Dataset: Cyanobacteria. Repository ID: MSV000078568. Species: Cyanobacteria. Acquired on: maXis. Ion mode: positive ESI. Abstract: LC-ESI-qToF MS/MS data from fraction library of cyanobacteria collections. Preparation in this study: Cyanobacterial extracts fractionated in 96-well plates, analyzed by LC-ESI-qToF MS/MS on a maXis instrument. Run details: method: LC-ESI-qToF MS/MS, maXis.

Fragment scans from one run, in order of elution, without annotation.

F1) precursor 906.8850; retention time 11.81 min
mz = [903.7874,632.4032,631.3991,613.3844,581.3532,555.3680,538.3577,537.3530,295.0115,227.0046];
int = [29.17,29.17,65.72,23.61,30.30,58.06,21.37,51.51,21.22,100.00];

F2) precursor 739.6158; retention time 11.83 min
mz = [611.7148,610.7288,609.7287,597.7191,567.6912,525.6317,315.2915,301.2698,227.0583,213.1722];
int = [16.10,29.97,100.00,17.81,13.02,15.41,30.66,24.82,36.47,17.47];

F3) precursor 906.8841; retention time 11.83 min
mz = [904.9994,903.9905,771.2208,635.1817,631.5512,613.5359,587.5483,581.4932,537.4841,227.0591];
int = [39.45,53.27,35.94,56.01,100.00,36.69,51.76,84.42,70.85,81.93];

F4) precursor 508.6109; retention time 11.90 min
mz = [506.6837,506.4465,506.3985,464.1077,453.8814,429.3831,318.1324,286.3139,193.2032,171.1787];
int = [100.00,61.07,43.36,46.02,44.26,44.26,46.02,42.49,58.41,51.35];

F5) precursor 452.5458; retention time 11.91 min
mz = [450.2966,419.3533,363.8740,309.1783,254.2033,236.2913,207.0099,203.9625,187.0797,141.1519];
int = [75.44,82.47,98.24,70.17,100.00,63.13,71.92,80.71,64.89,84.23];

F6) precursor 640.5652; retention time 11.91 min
mz = [640.5663,638.8405,614.4720,594.6604,574.4766,574.4194,570.4543,553.4372,550.7385,227.0075];
int = [100.00,41.69,31.42,27.58,33.98,28.22,30.13,29.49,32.71,73.73];

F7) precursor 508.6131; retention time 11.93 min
mz = [505.3329,449.7807,443.1446,441.2969,439.1436,437.2280,307.7986,282.3040,256.3157,155.0644];
int = [64.58,60.78,55.69,69.63,86.06,100.00,56.97,60.78,65.83,62.02];

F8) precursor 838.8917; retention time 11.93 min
mz = [702.8620,634.8772,566.8841,498.9044,362.9335,227.9588,226.9498,170.8348,158.9599,109.1011];
int = [31.40,22.40,49.39,12.81,20.80,18.80,100.00,12.60,22.00,12.40];

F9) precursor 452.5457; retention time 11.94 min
mz = [450.4352,449.3714,449.3419,415.7692,413.2730,385.2832,301.1722,268.9784,228.2834,171.0742];
int = [64.94,55.84,74.03,61.03,90.90,62.35,61.03,100.00,72.71,68.80];

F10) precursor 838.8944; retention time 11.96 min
mz = [770.8538,702.8636,634.8687,566.8776,498.8997,430.9082,362.9243,226.9484,217.2034,158.9626];
int = [9.76,11.84,12.48,35.21,15.36,17.92,12.81,100.00,8.96,22.08];

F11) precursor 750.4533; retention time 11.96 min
mz = [747.8428,746.8439,712.3743,711.3763,710.3786,709.3783,693.3514,654.3141,494.5566,226.9548];
int = [14.76,13.87,24.21,42.87,56.88,100.00,11.85,9.33,11.35,11.10];

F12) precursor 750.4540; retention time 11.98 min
mz = [748.0229,747.0151,712.5522,711.5460,710.5509,709.5450,694.5082,495.4562,494.6746,227.0047];
int = [8.95,7.16,26.27,60.64,49.98,100.00,5.37,4.94,6.80,5.80];

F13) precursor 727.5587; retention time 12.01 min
mz = [724.7203,706.3243,686.6071,685.5940,681.6321,547.5434,424.3546,330.3087,158.9953,119.1115];
int = [19.81,19.81,32.43,85.14,56.76,22.97,22.97,24.33,24.33,100.00];

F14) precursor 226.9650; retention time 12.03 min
mz = [224.1378,184.8851,182.0887,159.9641,158.9635,153.0932,144.0596,135.0532,90.9765,57.9956];
int = [8.90,13.55,6.37,8.23,100.00,7.17,7.43,7.84,8.63,7.43];

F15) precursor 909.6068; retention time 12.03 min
mz = [907.6747,634.8748,632.2594,631.2515,537.2226,495.5711,494.5676,430.9164,362.9259,226.9483];
int = [20.64,25.48,28.01,27.80,30.32,28.86,38.97,20.21,19.38,100.00];

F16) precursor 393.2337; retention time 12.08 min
mz = [358.2301,350.8232,349.1705,315.1650,310.1255,297.0799,291.1612,228.7894,226.9489,158.9632];
int = [19.34,31.27,20.58,20.58,21.41,19.34,21.41,20.58,49.40,100.00];

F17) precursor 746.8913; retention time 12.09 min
mz = [714.2084,711.3776,710.3852,709.3803,709.1708,694.3490,693.3520,683.4451,494.5624,420.8787];
int = [1.76,15.05,33.50,100.00,1.64,2.64,6.02,1.70,2.05,1.97];

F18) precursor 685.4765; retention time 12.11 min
mz = [683.5139,683.4332,495.5566,480.5197,371.1556,341.0224,293.6963,226.9522,207.0278,106.1280];
int = [20.18,100.00,20.18,23.78,20.18,21.08,29.60,37.66,20.63,24.68];

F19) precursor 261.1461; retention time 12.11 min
mz = [259.2140,259.1755,259.1099,259.0249,249.8503,220.1358,180.9354,155.8784,139.0489,126.9106];
int = [76.46,86.29,74.51,90.17,78.40,100.00,82.34,72.57,88.23,80.40];

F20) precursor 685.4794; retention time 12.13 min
mz = [683.6013,227.0024];
int = [100.00,23.81];

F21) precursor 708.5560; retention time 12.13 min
mz = [665.6247,664.6171,663.6144,607.5375,552.4677,551.4633,496.3874,495.3873,440.3145,439.3095];
int = [8.52,22.25,44.29,15.66,18.09,39.14,23.39,100.00,7.47,23.80];

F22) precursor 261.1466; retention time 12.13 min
mz = [259.1706,259.1480,216.1967,193.1061,192.1144,191.0244,189.0297,141.0145,101.0326];
int = [70.36,77.77,87.07,72.25,79.66,100.00,57.43,72.25,92.59];

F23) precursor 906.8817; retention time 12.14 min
mz = [904.7641,903.7876,703.0327,632.4106,494.6864,431.0120,363.0149,249.2089,227.0055,159.0019];
int = [20.18,25.12,41.92,17.93,25.34,24.66,22.19,26.46,100.00,25.56];

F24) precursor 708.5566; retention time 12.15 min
mz = [665.7826,664.7801,663.7770,608.6872,607.6846,552.5977,551.5950,496.5102,495.5053,439.4140];
int = [8.24,36.28,100.00,3.98,10.39,6.14,19.14,12.41,37.23,10.09];

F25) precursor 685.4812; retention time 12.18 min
mz = [683.5956,664.6186];
int = [100.00,56.17];

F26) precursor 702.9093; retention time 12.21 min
mz = [663.6167,607.5341,567.0257,551.4639,495.3880,439.3067,431.0217,363.0177,227.0080,159.0013];
int = [100.00,20.00,28.54,72.22,88.96,33.37,62.50,47.07,63.67,36.33];

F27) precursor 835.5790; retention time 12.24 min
mz = [772.6595,771.0533,703.0339,635.0274,567.0255,363.0127,227.0068,173.1471,173.1198,159.0031];
int = [10.68,11.68,16.15,16.39,30.05,10.44,71.29,9.07,100.00,17.52];

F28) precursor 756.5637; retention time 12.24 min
mz = [753.6063,713.5627,712.5566,711.5583,696.5225,687.6058,686.6050,685.6030,200.9996,94.0875];
int = [20.70,24.77,51.56,56.20,15.53,22.00,74.51,100.00,16.82,47.88];

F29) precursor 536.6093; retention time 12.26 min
mz = [492.5511,453.7809,336.9154,318.7914,317.7936,304.7805,284.2913,282.0500,265.9571,184.8887];
int = [52.70,56.75,33.79,39.87,33.79,34.47,50.00,41.90,100.00,34.47];

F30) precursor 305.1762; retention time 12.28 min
mz = [303.1556,303.1020,231.1185,205.0761];
int = [100.00,32.28,37.02,34.65];

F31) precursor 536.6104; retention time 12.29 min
mz = [533.5176,455.3051,453.7885,336.9156,311.1136,285.8021,285.2927,284.2961,265.9633,242.2759];
int = [36.04,27.89,45.34,30.22,33.71,36.04,52.33,100.00,43.01,27.33];

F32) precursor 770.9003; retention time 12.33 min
mz = [703.0276,635.0309,568.0252,567.0225,499.0205,431.0255,363.0123,228.0059,227.0028,159.0006];
int = [19.30,33.62,9.36,22.22,19.89,24.71,36.25,10.82,100.00,19.74];

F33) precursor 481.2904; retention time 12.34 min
mz = [479.6569,479.3675,478.7075,478.4897,441.4088,412.2715,313.1473,289.2429,233.2697];
int = [100.00,90.43,55.55,55.55,65.07,63.45,58.71,80.91,58.71];

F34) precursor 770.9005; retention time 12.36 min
mz = [703.0329,635.0244,568.0298,567.0254,499.0209,431.0193,363.0122,228.0058,227.0058,159.0010];
int = [20.63,34.35,11.66,50.10,52.49,62.21,36.94,13.39,100.00,20.52];

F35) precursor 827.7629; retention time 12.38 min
mz = [825.8961,825.7849,824.7510,571.6265,559.6811,494.6861,363.0201,227.0058,216.9785,158.9978];
int = [100.00,74.60,68.43,57.03,52.64,93.00,53.53,84.21,52.64,81.60];

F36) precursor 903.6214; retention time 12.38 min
mz = [885.7675,771.0363,635.0328,567.0156,499.0238,431.0157,363.0118,266.0302,227.0041,158.9986];
int = [18.32,16.66,9.91,16.52,12.01,23.43,16.21,11.86,100.00,11.71];

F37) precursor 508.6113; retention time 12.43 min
mz = [506.8477,506.3504,442.3037,439.1440,371.1584,326.8245,284.3376,217.0726,199.1292,158.9642];
int = [65.11,100.00,56.96,70.93,65.11,56.96,60.48,68.59,61.63,73.26];

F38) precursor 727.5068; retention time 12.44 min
mz = [687.4370,686.4415,685.4351,566.8904,510.4072,471.3017,452.9904,430.9147,420.8863,252.8803];
int = [14.75,24.00,100.00,16.00,12.21,10.11,12.42,30.11,20.64,26.53];

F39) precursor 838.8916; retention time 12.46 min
mz = [770.8428,703.8482,702.8597,634.8688,567.8843,566.8861,430.9126,362.9227,226.9483,158.9629];
int = [11.85,9.06,19.31,19.70,11.05,29.15,20.64,29.69,100.00,24.23];

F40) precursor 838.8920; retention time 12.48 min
mz = [770.8416,703.8554,702.8603,634.8727,566.8848,498.8946,431.9168,430.9113,362.9243,226.9496];
int = [18.88,16.27,68.16,29.35,82.28,16.83,19.23,73.24,31.62,100.00];

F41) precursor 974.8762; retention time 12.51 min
mz = [838.8445,770.8506,702.8658,634.8764,495.5661,494.5619,430.9124,362.9248,294.9314,226.9504];
int = [26.66,26.86,49.05,29.20,21.53,30.49,23.24,26.00,18.55,100.00];

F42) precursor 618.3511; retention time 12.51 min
mz = [616.5262,579.2878,578.2860,577.2858,523.2223,521.2241,333.0651,317.0555,316.0599,315.0560];
int = [54.64,65.38,44.53,86.38,31.96,78.96,77.10,44.34,39.79,100.00];
